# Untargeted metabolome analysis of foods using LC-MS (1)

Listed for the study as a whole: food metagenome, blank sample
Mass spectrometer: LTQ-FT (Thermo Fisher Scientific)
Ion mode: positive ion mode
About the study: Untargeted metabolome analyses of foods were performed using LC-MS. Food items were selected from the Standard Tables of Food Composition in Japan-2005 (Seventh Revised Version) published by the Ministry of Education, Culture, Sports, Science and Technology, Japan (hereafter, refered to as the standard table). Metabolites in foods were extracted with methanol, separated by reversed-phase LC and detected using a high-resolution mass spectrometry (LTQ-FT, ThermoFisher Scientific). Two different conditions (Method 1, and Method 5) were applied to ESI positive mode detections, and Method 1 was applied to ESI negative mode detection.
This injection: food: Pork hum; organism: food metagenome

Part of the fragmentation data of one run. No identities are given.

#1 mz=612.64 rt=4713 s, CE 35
m/z	Relative
595.2908	480
594.2725	525
581.6733	68
576.2254	63
566.2317	107
558.1753	77
554.3506	173
531.1669	60
525.3484	150
430.1846	82
420.4351	62
405.3180	265
387.3788	999
386.2963	789

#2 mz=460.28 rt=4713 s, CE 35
m/z	Relative
442.2941	999
306.3060	311

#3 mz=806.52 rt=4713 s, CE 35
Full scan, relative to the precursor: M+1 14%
m/z	Relative
792.5613	293
788.5485	392
774.0811	820
771.2731	999
770.5830	931
752.6613	596
723.4019	691
708.3751	164
670.6260	282
623.0056	177
595.4713	241
483.1779	376
399.2432	306
360.4364	186

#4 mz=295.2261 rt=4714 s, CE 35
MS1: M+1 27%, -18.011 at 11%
m/z	Relative
279.2318	999
261.1880	56
239.1949	34

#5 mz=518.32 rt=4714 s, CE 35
m/z	Relative
500.3369	999
482.6843	52
184.0478	829

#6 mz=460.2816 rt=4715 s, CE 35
m/z	Relative
442.2317	999
414.3052	31
386.1524	40
306.3093	433
245.2421	66

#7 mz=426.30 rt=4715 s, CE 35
m/z	Relative
407.8555	176
394.9216	334
372.3226	429
339.2679	914
297.3528	484
279.3080	999
265.0893	178
189.2157	470
167.0283	470

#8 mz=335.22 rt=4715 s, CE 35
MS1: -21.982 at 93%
m/z	Relative
317.1819	405
307.3607	265
302.3689	411
299.2803	534
276.9495	239
266.2763	137
259.1720	999
250.8365	207
241.3000	315
235.0135	374
224.7725	221
221.0352	239
199.0116	349
195.0217	493

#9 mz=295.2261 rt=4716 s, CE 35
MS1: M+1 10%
m/z	Relative
279.1877	999
261.2549	51

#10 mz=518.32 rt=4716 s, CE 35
m/z	Relative
508.8256	46
500.4620	999
184.0874	875

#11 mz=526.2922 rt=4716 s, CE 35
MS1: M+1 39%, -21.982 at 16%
m/z	Relative
508.3687	88
385.3237	999

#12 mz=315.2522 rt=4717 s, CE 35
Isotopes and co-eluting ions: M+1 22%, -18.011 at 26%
m/z	Relative
298.3149	999
297.6840	72
280.2221	276

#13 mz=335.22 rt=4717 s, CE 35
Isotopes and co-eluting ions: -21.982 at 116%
m/z	Relative
315.9611	817
315.2143	681
304.9630	404
299.1171	243
268.1853	783
259.2313	632
235.0685	205
221.0072	999

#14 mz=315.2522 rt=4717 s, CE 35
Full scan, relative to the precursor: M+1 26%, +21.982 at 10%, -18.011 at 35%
m/z	Relative
297.1820	999
279.2833	307
182.9998	32

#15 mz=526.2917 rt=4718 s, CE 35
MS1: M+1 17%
m/z	Relative
508.1424	82
492.5378	77
474.9540	33
385.3265	999

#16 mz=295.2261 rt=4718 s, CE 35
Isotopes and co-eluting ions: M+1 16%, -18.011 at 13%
m/z	Relative
279.2519	999
261.2263	90
170.9882	50

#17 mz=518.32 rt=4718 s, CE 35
m/z	Relative
500.4266	999
482.2368	33
390.4475	44
184.0534	471

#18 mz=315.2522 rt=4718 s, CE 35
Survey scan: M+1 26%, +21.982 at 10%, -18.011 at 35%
m/z	Relative
298.2322	999
280.3053	130

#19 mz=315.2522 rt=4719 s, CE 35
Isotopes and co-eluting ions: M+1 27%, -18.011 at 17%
m/z	Relative
297.1953	999
279.1723	220

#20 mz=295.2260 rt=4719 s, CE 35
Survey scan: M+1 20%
m/z	Relative
277.3120	999

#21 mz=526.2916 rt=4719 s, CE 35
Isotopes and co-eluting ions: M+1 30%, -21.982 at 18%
m/z	Relative
508.2204	106
385.2934	999

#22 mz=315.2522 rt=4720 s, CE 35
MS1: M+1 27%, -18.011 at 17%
m/z	Relative
298.3028	999
297.6981	149
280.2213	193

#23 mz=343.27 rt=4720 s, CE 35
m/z	Relative
325.2277	999

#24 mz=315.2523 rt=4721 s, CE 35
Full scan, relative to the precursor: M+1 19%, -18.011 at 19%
m/z	Relative
297.1979	999
279.2339	217

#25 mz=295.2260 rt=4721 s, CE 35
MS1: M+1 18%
m/z	Relative
277.1954	999
259.2521	39
241.1407	32
170.9639	47

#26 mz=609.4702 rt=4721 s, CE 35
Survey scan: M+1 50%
m/z	Relative
600.5157	226
591.5377	578
590.6401	999
527.2669	145
509.5781	136
497.4327	237
477.0912	82
437.1257	51
409.3190	127
371.1636	133
367.1956	125
313.2734	94
295.3285	55
259.1161	191

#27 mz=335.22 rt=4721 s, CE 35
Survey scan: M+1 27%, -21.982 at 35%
m/z	Relative
325.9809	327
318.2365	192
317.3528	636
297.3414	158
284.9939	229
259.2839	146
257.7248	250
251.1360	283
225.0111	133
221.1306	619
195.2327	999
188.1192	157
169.0825	148
150.9546	75

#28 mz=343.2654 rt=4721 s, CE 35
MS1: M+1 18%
m/z	Relative
325.3480	999
307.1760	51

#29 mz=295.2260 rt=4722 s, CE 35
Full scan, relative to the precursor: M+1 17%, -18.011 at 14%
m/z	Relative
277.2694	999

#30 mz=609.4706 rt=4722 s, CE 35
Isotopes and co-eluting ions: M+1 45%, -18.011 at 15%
m/z	Relative
592.5215	222
591.6120	839
585.6494	403
573.2452	396
565.5516	524
563.3710	689
508.9927	999
473.7085	568
466.9300	313
406.0488	210
369.4550	425
297.1478	385
295.3033	547
241.2076	236

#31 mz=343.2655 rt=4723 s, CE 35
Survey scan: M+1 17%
m/z	Relative
325.3256	999
307.3617	32

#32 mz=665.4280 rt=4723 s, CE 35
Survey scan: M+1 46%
m/z	Relative
647.3385	46
565.2134	132
353.3584	999
351.2816	135
251.1997	46

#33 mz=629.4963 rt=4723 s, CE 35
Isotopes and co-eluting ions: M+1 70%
m/z	Relative
611.3400	999
610.6640	309
594.1970	289
583.2634	62
575.3525	65
520.3560	94
516.2260	85
471.5058	102
397.0781	146
373.7316	60
350.0699	215
311.3247	130
279.0912	187

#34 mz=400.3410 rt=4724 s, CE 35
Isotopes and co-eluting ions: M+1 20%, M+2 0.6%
m/z	Relative
341.3569	999
340.7211	61
239.1004	330

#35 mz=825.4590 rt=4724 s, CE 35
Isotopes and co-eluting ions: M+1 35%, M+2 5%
m/z	Relative
808.8307	55
807.1041	45
779.6060	57
777.0997	68
770.6299	73
762.9792	68
645.0328	123
627.3323	206
599.4450	104
581.5291	999
469.3295	334
451.3141	91
423.3340	997
405.2403	289

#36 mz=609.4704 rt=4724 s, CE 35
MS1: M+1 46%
m/z	Relative
592.2885	93
591.4414	999
590.6265	376
589.8348	133
573.7195	136
511.5405	82
509.3477	456
499.4913	97
473.6511	80
394.6609	109
369.2614	82
359.3647	98
300.9124	90
295.3162	108

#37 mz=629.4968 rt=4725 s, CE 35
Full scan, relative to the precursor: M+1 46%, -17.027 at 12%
m/z	Relative
612.5272	36
611.3550	999
516.4868	90
467.1445	158
460.8873	170
397.3543	113
388.2200	108
371.2168	55
359.7054	151
314.9713	746

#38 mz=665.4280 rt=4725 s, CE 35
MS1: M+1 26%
m/z	Relative
647.3118	147
565.1880	101
563.6727	31
353.4078	999
352.7552	140
351.2124	130

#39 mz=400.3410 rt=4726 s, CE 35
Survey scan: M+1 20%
m/z	Relative
341.2338	999
239.0049	252

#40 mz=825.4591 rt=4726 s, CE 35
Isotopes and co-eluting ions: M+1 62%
m/z	Relative
765.4193	37
748.8373	77
727.4720	45
663.0703	56
645.2586	100
627.4382	287
599.3881	91
581.3474	999
577.4387	38
511.3104	50
487.2248	50
469.2639	314
451.1285	99
423.3250	507

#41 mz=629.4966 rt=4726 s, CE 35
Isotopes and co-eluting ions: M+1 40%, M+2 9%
m/z	Relative
612.7335	261
611.2509	999
561.9132	393
557.2917	334
523.1577	299
517.7137	223
516.5554	553
501.6751	248
494.4372	252
443.2434	192
317.2101	264
315.1506	710
297.3363	200
257.0185	461

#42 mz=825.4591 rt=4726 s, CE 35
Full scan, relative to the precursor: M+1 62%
m/z	Relative
808.2003	462
752.6763	164
662.7368	162
646.0791	283
600.3911	302
599.7731	999
582.6369	288
581.8718	856
569.9619	195
470.1474	257
423.2908	176
380.2806	245
355.7235	145

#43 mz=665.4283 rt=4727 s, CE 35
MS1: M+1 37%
m/z	Relative
647.3937	61
565.2004	151
353.2347	999
351.3234	207
333.2731	31
241.1593	39

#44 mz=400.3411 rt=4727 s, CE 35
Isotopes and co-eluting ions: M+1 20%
m/z	Relative
341.2635	999
257.2767	34
239.1133	312

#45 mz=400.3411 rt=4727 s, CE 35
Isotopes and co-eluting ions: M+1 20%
m/z	Relative
342.3021	999
341.2325	924
258.2810	33
257.2785	35
240.0500	268
239.0459	315
220.9554	40
143.9367	36

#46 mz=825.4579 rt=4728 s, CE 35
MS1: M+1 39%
m/z	Relative
807.6789	69
766.4976	46
761.2619	42
737.5571	59
735.6380	44
663.2844	47
645.2231	190
644.0752	47
599.2325	158
593.6964	67
581.3790	999
572.9142	55
469.2044	181
423.4270	739

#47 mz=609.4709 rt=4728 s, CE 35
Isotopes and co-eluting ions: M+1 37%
m/z	Relative
592.4355	999
591.3750	818
574.7722	253
573.8799	341
572.1100	156
567.3721	138
555.1812	191
509.6658	233
508.8528	399
492.9612	170
450.3414	151
429.9653	196
386.2480	313
270.3088	207

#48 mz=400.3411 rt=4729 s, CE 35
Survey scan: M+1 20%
m/z	Relative
342.2265	999
341.2205	430
240.1668	207
239.0994	216

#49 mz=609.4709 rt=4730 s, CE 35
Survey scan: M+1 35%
m/z	Relative
592.3085	999
590.8263	312
578.3492	193
574.0866	412
566.2767	258
559.4797	487
555.1911	972
550.0480	966
510.5186	392
404.2208	190
301.3280	278
288.3250	213
279.2046	603
213.0574	221

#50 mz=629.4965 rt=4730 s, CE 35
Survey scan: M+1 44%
m/z	Relative
574.6147	466
566.0545	282
500.4241	340
489.4291	999
446.3307	264
315.0724	439
190.0215	267

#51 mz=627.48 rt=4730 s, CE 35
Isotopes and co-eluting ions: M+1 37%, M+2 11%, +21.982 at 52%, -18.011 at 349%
m/z	Relative
610.3470	263
609.2149	999
591.7733	569
584.5494	235
583.4466	174
576.8495	72
492.3886	89
466.1578	528
455.4479	224
448.4454	186
353.1333	73
213.7501	113

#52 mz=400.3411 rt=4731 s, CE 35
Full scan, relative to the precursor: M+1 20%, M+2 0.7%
m/z	Relative
383.2694	30
342.3023	999
341.2153	353
240.1081	172
239.0890	190

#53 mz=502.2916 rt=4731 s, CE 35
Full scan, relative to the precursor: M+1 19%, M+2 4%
m/z	Relative
484.1804	102
361.3755	999

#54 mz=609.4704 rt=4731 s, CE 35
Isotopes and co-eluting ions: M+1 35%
m/z	Relative
592.7120	999
578.6646	206
556.4509	229
554.7735	362
525.2629	123
520.4235	110
509.9464	600
509.1512	226
493.0889	112
485.1083	89
451.8842	969
386.3771	775
339.1425	137
296.9697	310

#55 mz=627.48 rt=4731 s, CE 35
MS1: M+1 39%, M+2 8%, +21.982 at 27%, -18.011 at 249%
m/z	Relative
609.3470	238
581.1698	853
548.0585	995
519.7734	368
470.3902	871
369.0660	999

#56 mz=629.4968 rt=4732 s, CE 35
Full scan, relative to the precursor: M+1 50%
m/z	Relative
612.8906	928
611.5728	496
605.9210	999
558.3887	486
489.5036	936
383.4141	657
315.3193	728

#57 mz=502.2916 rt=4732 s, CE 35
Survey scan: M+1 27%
m/z	Relative
485.4196	94
484.7300	34
362.3981	999
361.3122	197

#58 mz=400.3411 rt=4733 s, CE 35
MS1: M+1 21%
m/z	Relative
384.1414	78
353.3363	46
343.3886	999
342.2524	877
335.2130	52
309.3764	39
277.2983	75
240.9568	83
240.1224	337
239.0860	95
166.8430	32

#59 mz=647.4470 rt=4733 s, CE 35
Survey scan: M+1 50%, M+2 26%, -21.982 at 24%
m/z	Relative
629.2966	999
611.1784	261
587.4766	159
571.2843	134
547.5159	104
510.1291	213
465.2222	165
449.0488	159
447.4725	714
434.5011	114
353.2159	142
351.9186	105
335.3631	580
273.0090	82

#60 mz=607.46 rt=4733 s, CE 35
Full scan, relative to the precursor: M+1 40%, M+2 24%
m/z	Relative
598.7161	99
589.5086	999
571.4909	98
554.0008	63
545.9540	109
545.3290	64
489.3319	321
471.5609	82
351.2576	72
319.2272	149
295.1670	344
277.3205	158
241.0554	66
200.0477	99

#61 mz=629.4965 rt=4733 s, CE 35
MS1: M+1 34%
m/z	Relative
618.2317	557
612.5204	999
611.6755	789
569.2023	311
558.8505	260
555.8163	159
503.1353	98
488.4568	156
477.1842	274
471.8047	130
426.2993	478
316.1548	539
315.2455	442
190.7894	104

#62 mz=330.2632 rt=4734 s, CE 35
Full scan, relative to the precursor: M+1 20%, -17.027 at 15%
m/z	Relative
313.0654	65
312.0921	79
294.9978	999
277.1882	356
213.0594	300
211.0606	36
197.1175	46
195.0687	99
173.1773	57
155.0541	36

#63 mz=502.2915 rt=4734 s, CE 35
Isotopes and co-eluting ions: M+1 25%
m/z	Relative
485.3441	122
484.1479	78
362.2587	999
361.3360	642
270.3018	33

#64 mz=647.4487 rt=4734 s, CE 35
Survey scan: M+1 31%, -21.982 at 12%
m/z	Relative
622.4943	279
547.1791	363
513.7925	479
497.6653	464
491.5272	115
489.2762	999
485.4839	279
446.9061	237
263.7765	74

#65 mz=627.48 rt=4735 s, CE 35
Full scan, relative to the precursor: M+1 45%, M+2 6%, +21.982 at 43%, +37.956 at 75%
m/z	Relative
610.3896	400
609.4390	764
577.9520	999
565.4389	174
517.3829	109
430.4868	189
378.6984	428
353.2048	362
337.1317	81
227.2700	291

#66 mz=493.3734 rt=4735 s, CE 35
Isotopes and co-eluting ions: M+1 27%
m/z	Relative
475.4375	999
474.8061	77
457.5342	57
451.9180	32
447.3842	363
435.0609	35
179.8907	37
156.0658	348

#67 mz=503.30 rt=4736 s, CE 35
m/z	Relative
485.2451	130
362.3130	999
361.4050	233

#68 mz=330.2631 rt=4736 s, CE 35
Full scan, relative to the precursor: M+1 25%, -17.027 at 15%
m/z	Relative
321.9184	60
313.1147	162
312.0891	64
305.2296	91
295.1336	999
277.2807	485
252.7427	79
252.1362	38
239.1271	54
213.0381	305
195.1051	152
172.9878	49

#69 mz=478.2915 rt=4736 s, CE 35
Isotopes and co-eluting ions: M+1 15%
m/z	Relative
460.1620	47
337.3607	999

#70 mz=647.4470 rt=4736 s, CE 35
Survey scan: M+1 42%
m/z	Relative
637.9421	158
629.6183	461
628.9965	464
611.9114	131
610.7952	233
585.1989	286
568.0981	132
547.6400	182
529.3923	123
503.7506	268
447.3930	321
353.1266	131
335.2514	999
251.2000	250

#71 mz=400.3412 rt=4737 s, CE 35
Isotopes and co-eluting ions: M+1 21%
m/z	Relative
385.0496	41
353.3925	37
343.2660	999
342.2511	919
341.4036	173
330.7196	43
304.3252	50
295.0491	46
283.9829	123
241.0840	185
240.1504	284
238.9844	122
221.0576	75
125.0551	32

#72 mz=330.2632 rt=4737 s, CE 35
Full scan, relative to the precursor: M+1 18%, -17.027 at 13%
m/z	Relative
312.3420	999
295.2315	247
284.2121	379
252.9539	50
249.9962	160
227.8326	50
213.0683	147
202.1814	71
198.1263	81
197.2384	61
192.0410	72
170.0832	51
141.0961	98
131.0902	62

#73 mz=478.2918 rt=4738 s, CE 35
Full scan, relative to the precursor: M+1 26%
m/z	Relative
460.2984	53
337.2842	999

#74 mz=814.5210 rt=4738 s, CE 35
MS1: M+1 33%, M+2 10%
m/z	Relative
778.8130	999
775.4782	705
754.2477	773
710.4549	792
684.7242	554
418.2211	534

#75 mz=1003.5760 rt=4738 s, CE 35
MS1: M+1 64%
m/z	Relative
873.7178	999
749.6099	271
624.4128	637
502.2272	989
469.4930	288
351.4020	97

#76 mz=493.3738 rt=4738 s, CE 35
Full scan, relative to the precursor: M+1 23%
m/z	Relative
475.4236	999
457.4760	34
449.0569	39
447.4187	325
209.0360	42
181.0522	46
180.1055	44
156.0086	391
151.9540	31

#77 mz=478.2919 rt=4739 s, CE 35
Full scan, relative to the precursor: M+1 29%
m/z	Relative
460.2995	53
337.2809	999

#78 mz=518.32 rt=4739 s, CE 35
m/z	Relative
500.4815	999
499.8641	65
183.9856	855

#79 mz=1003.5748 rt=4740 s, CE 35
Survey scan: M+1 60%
m/z	Relative
833.3374	107
716.8323	221
643.3295	107
508.3991	107
502.2116	999
361.1420	285
348.9668	35

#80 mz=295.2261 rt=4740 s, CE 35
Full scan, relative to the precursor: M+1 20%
m/z	Relative
279.2251	999
261.2621	58
171.0439	33

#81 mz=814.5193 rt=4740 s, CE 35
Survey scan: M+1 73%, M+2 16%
m/z	Relative
797.7747	131
796.3795	369
790.6454	999
779.3801	160
776.2762	220
752.7659	255
703.4642	232
680.9470	522
637.0679	152
575.3372	250
513.2703	367
502.2860	173
479.0114	206
469.1227	122

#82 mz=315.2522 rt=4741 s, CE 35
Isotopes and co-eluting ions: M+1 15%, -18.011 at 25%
m/z	Relative
297.1682	999
279.1891	192
182.9672	40

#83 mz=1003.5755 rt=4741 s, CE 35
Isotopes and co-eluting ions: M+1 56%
m/z	Relative
985.8519	291
895.2579	999
890.6404	599
804.6316	399
689.4915	344
576.1464	93
502.4586	721
395.0579	146
361.3115	950

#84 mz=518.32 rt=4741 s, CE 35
m/z	Relative
500.3663	999
184.0940	792

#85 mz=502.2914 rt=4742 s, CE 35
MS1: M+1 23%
m/z	Relative
486.3262	96
485.4067	142
363.3678	999
362.3193	843
361.3265	388

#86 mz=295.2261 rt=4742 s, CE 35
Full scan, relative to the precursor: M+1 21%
m/z	Relative
279.2073	999
278.2275	36
261.2501	58
243.2042	35
171.0542	39

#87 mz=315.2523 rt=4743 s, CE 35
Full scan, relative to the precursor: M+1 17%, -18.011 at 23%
m/z	Relative
297.2531	999
279.2812	157
182.9818	35

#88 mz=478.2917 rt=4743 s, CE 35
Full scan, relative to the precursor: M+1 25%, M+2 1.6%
m/z	Relative
461.2758	61
460.2261	31
338.3159	999
337.2909	413

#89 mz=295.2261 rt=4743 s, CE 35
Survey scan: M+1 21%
m/z	Relative
277.3119	999
259.1497	41
170.9970	35

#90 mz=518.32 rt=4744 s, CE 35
m/z	Relative
500.3419	999
184.0215	761

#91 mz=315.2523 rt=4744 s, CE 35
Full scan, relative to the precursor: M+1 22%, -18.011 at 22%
m/z	Relative
297.2021	999
279.1948	210
